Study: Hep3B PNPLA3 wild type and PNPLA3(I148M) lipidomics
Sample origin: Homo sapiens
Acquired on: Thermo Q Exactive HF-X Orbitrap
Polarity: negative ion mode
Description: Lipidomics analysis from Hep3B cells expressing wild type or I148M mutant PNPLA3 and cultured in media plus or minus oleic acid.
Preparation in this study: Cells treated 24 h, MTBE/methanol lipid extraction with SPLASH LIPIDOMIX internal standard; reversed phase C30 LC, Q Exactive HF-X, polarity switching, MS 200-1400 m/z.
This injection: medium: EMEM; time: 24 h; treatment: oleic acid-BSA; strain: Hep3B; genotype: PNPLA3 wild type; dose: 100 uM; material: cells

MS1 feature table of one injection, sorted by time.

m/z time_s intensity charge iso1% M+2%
572.924 1297 5.5e4 - - -
460.943 1297 5.3e4 - - -
472.917 1297 4.1e4 - - -
486.423 1297 4.1e4 - - -
330.036 1297 3.8e4 - - -
504.936 1298 3.6e5 1 11 -
500.439 1298 1.1e5 - - -
430.069 1298 7.2e4 - - -
367.960 1298 6.4e4 - - -
473.282 1298 4.8e4 - - -
503.935 1298 4.5e4 - - -
546.927 1298 4.4e4 - - -
555.499 1299 2.8e5 1 41 -
274.976 1299 2.3e5 - - -
273.980 1299 5.9e4 - - -
794.633 1299 4.5e4 - - -
597.546 1299 4.3e4 - - -
723.686 1299 4.2e4 - - -
813.598 1300 2.4e5 - - -
656.885 1300 2.1e5 - - -
735.582 1300 1.8e5 - - -
797.602 1300 1.3e5 1 63 -
436.949 1300 9.8e4 - - -
859.588 1300 9.3e4 1 50 -
667.624 1300 8.2e4 - - -
469.913 1300 5.6e4 - - -
672.859 1300 4.5e4 - - -
364.879 1300 4.3e4 - - -
624.868 1300 4.3e4 - - -
482.335 1300 4.1e4 - - -
352.988 1300 3.7e4 - - -
762.601 1301 9.7e4 1 43 -
715.613 1301 7.0e4 - - -
604.871 1301 5.7e4 - - -
646.856 1301 5.3e4 - - -
724.873 1301 5.1e4 - - -
640.912 1301 3.8e4 - - -
538.959 1302 1.3e5 - - -
249.029 1302 1.2e5 - - -
204.940 1302 1.0e5 - - -
674.934 1302 4.9e4 - - -
213.910 1302 4.9e4 - - -
241.996 1303 8.4e4 - - -
678.685 1303 6.5e4 - - -
999.859 1304 5.1e4 1 85 -
336.942 1305 4.2e4 - - -
404.929 1307 6.1e4 - - -
973.844 1308 4.7e4 - - -
677.682 1309 1.3e5 - - -
733.744 1309 9.3e4 1 54 -
804.576 1309 7.9e4 - - -
719.728 1309 7.3e4 1 63 -
706.717 1309 6.6e4 - - -
555.480 1309 4.8e4 - - -
567.537 1309 4.7e4 1 39 -
539.505 1309 4.3e4 - - -
339.200 1310 8.8e4 - - -
559.440 1310 7.9e4 1 36 -
218.878 1310 7.6e4 - - -
538.529 1310 7.6e4 - - -
552.544 1310 6.5e4 - - -
587.471 1310 6.1e4 1 38 -
242.995 1310 6.0e4 - - -
464.955 1310 4.8e4 - - -
739.718 1310 4.6e4 - - -
636.638 1310 4.5e4 - - -
673.481 1310 4.2e4 - - -
486.003 1310 3.8e4 - - -
470.972 1311 1.4e5 - - -
374.907 1311 1.3e5 - - -
593.588 1311 1.2e5 - - -
248.885 1311 8.2e4 - - -
582.880 1311 5.6e4 - - -
775.791 1311 4.8e4 1 43 -
315.254 1311 4.8e4 - - -
580.576 1311 4.8e4 - - -
624.868 1311 4.1e4 - - -
509.494 1312 2.6e5 - - -
311.169 1312 1.8e5 - - -
325.184 1312 1.4e5 - - -
241.996 1312 1.3e5 - - -
691.697 1312 1.3e5 1 47 -
705.713 1312 1.1e5 - - -
761.775 1312 6.7e4 - - -
747.760 1312 6.3e4 1 59 -
486.996 1312 6.3e4 - - -
531.408 1312 5.5e4 - - -
803.822 1312 5.3e4 1 56 -
392.956 1312 4.6e4 - - -
324.968 1312 4.0e4 - - -
556.881 1312 3.8e4 - - -
469.426 1312 3.8e4 - - -
514.893 1313 1.0e5 - - -
435.894 1313 8.0e4 - - -
306.919 1314 1.9e5 - - -
1013.876 1314 1.2e5 1 60 -
221.878 1314 7.2e4 - - -
265.951 1314 4.4e4 - - -
334.997 1314 2.0e5 - - -
333.938 1314 8.4e4 - - -
439.888 1314 3.8e4 - - -
296.893 1315 9.3e4 - - -
359.071 1315 6.9e4 - - -
313.238 1315 4.5e4 - - -
204.970 1316 1.4e5 - - -
348.954 1316 8.6e4 - - -
203.928 1316 4.3e4 - - -
297.162 1316 4.3e4 - - -
373.050 1316 4.1e4 - - -
250.108 1317 9.7e4 - - -
247.820 1317 8.6e4 - - -
430.069 1317 8.2e4 - - -
214.424 1317 7.7e4 - - -
621.475 1317 4.5e4 - - -
248.945 1318 2.0e5 - - -
286.027 1318 1.6e5 - - -
442.894 1318 1.2e5 - - -
248.940 1318 7.7e4 - - -
460.943 1318 5.3e4 - - -
376.904 1318 4.7e4 - - -
504.936 1319 3.4e5 - - -
536.884 1319 1.9e5 - - -
249.029 1319 9.8e4 - - -
410.951 1319 7.6e4 - - -
469.913 1319 6.5e4 - - -
273.980 1319 5.8e4 - - -
407.169 1319 5.7e4 - - -
640.912 1319 4.7e4 - - -
526.856 1319 4.4e4 - - -
231.985 1319 4.2e4 - - -
352.988 1319 3.9e4 - - -
528.931 1319 3.8e4 - - -
367.961 1320 6.9e4 - - -
473.282 1320 5.4e4 - - -
364.879 1320 4.8e4 - - -
274.977 1321 2.3e5 - - -
674.934 1321 6.3e4 - - -
525.471 1321 5.4e4 1 43 -
229.906 1321 5.0e4 - - -
280.898 1322 4.6e4 - - -
482.336 1322 4.0e4 - - -
546.927 1324 4.6e4 - - -
1096.856 1329 3.9e4 - - -
717.612 1329 3.9e4 - - -
793.629 1331 1.6e5 - - -
840.622 1331 3.9e4 1 68 -
859.587 1332 1.6e5 1 66 26
844.596 1332 5.3e4 - - -
811.582 1332 4.2e4 - - -
770.574 1333 3.9e4 - - -
762.779 1333 3.8e4 - - -
789.807 1334 4.7e4 - - -
553.502 1334 4.2e4 - - -
594.843 1334 3.9e4 - - -
551.541 1335 1.4e5 - - -
510.881 1335 1.0e5 - - -
498.153 1335 8.8e4 - - -
514.893 1335 8.8e4 - - -
606.947 1335 8.4e4 - - -
308.916 1335 6.4e4 - - -
646.857 1335 5.9e4 - - -
539.505 1335 5.6e4 - - -
624.868 1335 5.4e4 - - -
376.904 1335 5.3e4 - - -
432.865 1335 4.5e4 - - -
248.889 1336 1.2e5 - - -
596.919 1336 4.5e4 - - -
444.891 1336 4.5e4 - - -
295.951 1336 4.3e4 - - -
248.885 1337 9.4e4 - - -
401.925 1337 7.4e4 - - -
538.960 1338 1.3e5 - - -
578.869 1338 7.5e4 - - -
214.421 1338 6.7e4 - - -
688.957 1338 4.8e4 - - -
249.032 1339 1.1e5 - - -
248.984 1341 4.4e4 - - -
214.425 1343 5.7e4 - - -
810.910 1343 3.9e4 - - -
572.925 1344 7.8e4 - - -
296.893 1344 7.1e4 - - -
249.035 1346 8.9e4 - - -
248.989 1347 4.5e4 - - -
244.901 1349 1.5e5 1 15 -
840.622 1350 4.0e4 - - -
248.891 1359 4.6e4 - - -
637.590 1360 5.4e4 - - -
249.029 1366 7.1e4 - - -
248.941 1366 4.0e4 - - -
575.435 1366 3.9e4 - - -
248.988 1366 3.8e4 - - -
248.887 1367 9.2e4 - - -
214.423 1368 5.7e4 - - -
249.036 1368 5.4e4 - - -
639.594 1369 1.4e5 - - -
717.612 1377 3.8e4 1 37 -
513.433 1378 4.8e4 - - -
612.565 1380 9.3e4 - - -
721.586 1383 5.2e4 - - -
249.030 1383 4.4e4 - - -
497.439 1383 4.2e4 - - -
817.838 1385 3.7e4 - - -
1079.858 1386 4.0e4 - - -
781.608 1387 5.2e4 - - -
812.585 1389 4.5e4 - - -
1044.857 1390 3.7e4 - - -
1095.853 1392 9.7e4 - - -
513.452 1393 1.1e5 - - -
778.637 1393 5.9e4 - - -
845.598 1394 3.9e4 - - -
841.627 1397 3.9e4 - - -
581.528 1399 1.5e5 - - -
541.485 1399 1.0e5 - - -
510.497 1400 9.7e4 - - -
242.994 1400 5.3e4 - - -
595.568 1400 4.2e4 - - -
782.832 1400 3.7e4 - - -
455.411 1400 8.7e4 1 33 -
498.153 1400 6.5e4 - - -
552.544 1400 6.4e4 - - -
594.591 1400 5.1e4 - - -
714.845 1400 4.6e4 - - -
740.847 1400 4.4e4 - - -
481.463 1401 3.6e5 1 39 -
467.447 1401 3.2e5 - - -
425.400 1401 2.5e5 1 28 -
495.478 1401 2.4e5 1 43 -
1028.869 1401 2.3e5 - - -
537.525 1401 2.1e5 - - -
523.509 1401 1.9e5 1 41 -
710.650 1401 1.6e5 - - -
565.557 1401 1.4e5 - - -
249.033 1401 9.0e4 - - -
248.948 1401 7.1e4 - - -
248.885 1401 5.7e4 - - -
557.503 1401 5.1e4 - - -
277.145 1401 4.7e4 - - -
465.431 1401 3.9e4 - - -
469.426 1401 3.8e4 - - -
1008.901 1401 3.7e4 - - -
453.431 1402 3.2e5 1 31 -
439.416 1402 2.7e5 1 31 -
713.620 1402 2.0e5 - - -
397.369 1402 1.6e5 1 36 -
727.600 1402 1.1e5 - - -
579.572 1402 1.1e5 - - -
744.599 1402 1.0e5 - - -
483.442 1402 9.0e4 - - -
757.646 1402 8.7e4 1 54 -
248.890 1402 8.0e4 - - -
295.951 1402 7.0e4 - - -
383.353 1402 6.7e4 - - -
685.588 1402 5.6e4 - - -
369.337 1402 4.8e4 - - -
808.834 1402 4.0e4 - - -
609.558 1403 1.7e5 - - -
411.384 1403 1.4e5 1 36 -
773.642 1403 6.8e4 - - -
542.487 1403 4.6e4 - - -
817.838 1403 4.4e4 - - -
751.717 1403 4.1e4 - - -
701.584 1404 3.1e5 1 49 -
485.420 1404 1.2e5 - - -
468.450 1404 1.1e5 - - -
214.423 1404 6.7e4 - - -
285.207 1404 3.7e4 - - -
481.332 1405 9.8e4 - - -
582.531 1407 6.5e4 - - -
1017.837 1407 4.6e4 - - -
711.654 1408 4.4e4 - - -
625.578 1408 4.1e4 - - -
668.627 1409 5.9e4 - - -
723.626 1409 4.8e4 - - -
599.508 1409 4.3e4 - - -
569.515 1410 7.4e4 - - -
742.922 1410 4.7e4 - - -
555.499 1411 3.4e5 - - -
782.611 1412 3.8e4 - - -
566.560 1413 6.7e4 - - -
732.625 1413 5.5e4 - - -
541.464 1414 5.1e4 - - -
717.611 1414 4.4e4 - - -
709.646 1416 2.7e5 - - -
629.443 1416 5.8e4 - - -
249.030 1417 4.8e4 - - -
779.748 1418 3.8e4 - - -
471.404 1420 6.7e4 - - -
657.475 1421 8.1e4 - - -
610.561 1421 7.0e4 - - -
761.604 1421 6.2e4 - - -
611.562 1423 2.1e5 - - -
214.423 1423 6.1e4 - - -
571.476 1425 5.2e4 - - -
696.658 1425 4.6e4 - - -
741.569 1426 3.9e4 - - -
736.585 1429 1.6e5 - - -
486.423 1429 4.8e4 - - -
249.034 1432 4.8e4 - - -
716.616 1432 4.6e4 - - -
245.983 1434 3.8e4 - - -
685.506 1435 6.6e4 - - -
831.647 1435 3.9e4 - - -
1079.859 1437 5.0e4 - - -
1030.875 1438 3.8e4 - - -
214.422 1441 7.2e4 - - -
248.945 1441 6.1e4 - - -
860.848 1441 4.0e4 - - -
743.595 1442 1.9e5 - - -
584.534 1442 1.2e5 - - -
667.625 1442 1.0e5 - - -
457.388 1442 8.2e4 - - -
640.595 1442 7.7e4 - - -
248.889 1442 5.1e4 - - -
299.980 1442 3.9e4 - - -
731.622 1443 2.7e5 - - -
1012.874 1443 8.2e4 1 37 -
723.686 1443 6.9e4 - - -
511.473 1443 6.3e4 - - -
213.911 1443 6.0e4 - - -
471.387 1443 4.0e4 - - -
726.645 1444 2.9e5 - - -
556.502 1444 1.8e5 - - -
514.454 1444 5.4e4 - - -
583.531 1445 2.7e5 - - -
781.608 1445 7.8e4 - - -
249.030 1445 4.9e4 - - -
1007.897 1446 5.4e4 - - -
743.633 1446 5.0e4 - - -
715.613 1447 9.5e4 - - -
778.638 1447 7.5e4 - - -
659.454 1448 3.8e4 - - -
699.605 1448 3.7e4 - - -
622.623 1450 3.8e4 - - -
243.160 1450 3.8e4 - - -
721.586 1453 5.6e4 - - -
1027.866 1454 3.0e5 - - -
677.544 1454 6.4e4 - - -
738.583 1454 6.4e4 - - -
265.148 1455 4.5e4 - - -
557.503 1455 3.8e4 - - -
1097.860 1455 3.8e4 - - -
724.689 1456 4.1e4 - - -
695.656 1457 8.1e4 - - -
249.034 1457 4.3e4 - - -
214.418 1458 7.1e4 - - -
499.436 1459 3.3e5 - - -
839.619 1459 1.1e5 - - -
248.889 1461 4.4e4 - - -
500.439 1462 1.4e5 - - -
714.624 1462 9.9e4 - - -
599.508 1462 4.6e4 - - -
249.030 1462 4.4e4 - - -
825.632 1462 4.0e4 - - -
681.615 1464 5.3e4 - - -
795.635 1464 4.7e4 - - -
248.945 1465 5.7e4 - - -
473.283 1465 4.7e4 - - -
741.569 1466 3.8e4 - - -
462.323 1468 7.8e4 - - -
728.603 1468 7.0e4 - - -
1095.853 1470 1.3e5 - - -
1013.877 1470 4.2e4 - - -
615.503 1470 3.8e4 - - -
763.604 1471 1.3e5 - - -
703.591 1471 5.3e4 - - -
811.582 1472 9.9e4 1 57 -
227.982 1472 5.1e4 - - -
816.607 1472 4.4e4 - - -
860.590 1473 2.5e5 - - -
845.597 1473 5.4e4 - - -
711.654 1473 4.5e4 - - -
794.633 1474 1.6e5 - - -
713.537 1474 5.0e4 - - -
859.588 1475 3.7e5 - - -
727.648 1475 8.5e4 - - -
1141.843 1475 4.4e4 - - -
769.570 1476 1.4e5 - - -
248.889 1478 4.7e4 - - -
1008.901 1478 3.9e4 - - -
658.477 1480 4.9e4 - - -
782.611 1480 3.8e4 - - -
214.421 1481 6.4e4 - - -
823.623 1481 4.1e4 - - -
748.619 1482 7.5e4 - - -
249.032 1482 4.7e4 - - -
1044.857 1482 3.8e4 - - -
737.580 1482 1.3e5 - - -
815.604 1483 1.8e5 - - -
770.574 1484 6.7e4 - - -
297.059 1484 3.9e4 - - -
795.588 1485 6.2e4 - - -
793.629 1488 3.0e5 - - -
649.512 1488 7.9e4 - - -
840.621 1488 6.5e4 - - -
204.041 1488 4.0e4 - - -
777.634 1489 1.4e5 - - -
248.886 1489 3.7e4 - - -
764.608 1491 4.0e4 - - -
762.601 1492 2.5e5 - - -
1011.871 1492 1.2e5 - - -
